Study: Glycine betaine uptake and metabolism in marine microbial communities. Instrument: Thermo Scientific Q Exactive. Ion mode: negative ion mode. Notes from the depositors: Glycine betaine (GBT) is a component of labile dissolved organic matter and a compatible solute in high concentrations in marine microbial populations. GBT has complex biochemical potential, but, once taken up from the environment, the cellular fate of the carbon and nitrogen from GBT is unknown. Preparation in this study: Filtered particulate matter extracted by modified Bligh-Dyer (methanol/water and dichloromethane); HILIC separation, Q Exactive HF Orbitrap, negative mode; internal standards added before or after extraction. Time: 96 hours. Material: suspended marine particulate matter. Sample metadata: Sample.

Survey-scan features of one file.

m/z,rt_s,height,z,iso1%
116.9274,5,1.4e7,-,-
80.9639,5,1.1e7,-,-
61.9870,5,8.2e6,-,-
83.0238,5,5.2e6,-,-
60.9881,5,3.6e6,1,3
96.9589,5,3.4e6,-,-
145.0510,5,3.3e6,-,-
68.0129,5,2.9e6,-,-
122.0348,5,2.6e6,-,-
136.0506,5,2.2e6,-,-
131.0352,5,2.2e6,-,-
82.0286,5,1.5e6,-,-
112.9844,5,1.4e6,-,-
86.0236,5,1.3e6,-,-
156.9956,5,1.2e6,-,-
99.9246,5,1.1e6,-,-
135.9440,7,1.1e7,-,-
114.9351,7,4.5e6,-,-
137.9395,7,4.3e6,-,-
116.9332,7,2.1e6,-,-
82.0398,9,1.6e6,-,-
60.9879,10,7.2e6,-,-
60.0079,10,4.6e6,-,-
75.0075,10,2.0e6,-,-
60.9829,10,1.3e6,-,-
106.0399,11,3.4e7,1,5
107.0351,11,6.2e6,-,-
132.0556,11,4.2e6,1,12
91.0290,11,2.8e6,-,-
120.0556,11,2.3e6,-,-
130.0400,11,2.3e6,-,-
121.0508,11,2.1e6,-,-
133.0509,11,2.0e6,-,-
171.0668,11,2.0e6,-,-
131.0353,11,1.9e6,-,-
105.0446,11,1.9e6,-,-
157.0510,11,1.7e6,-,-
118.0399,11,1.4e6,-,-
147.0666,11,1.3e6,-,-
159.0668,11,1.3e6,-,-
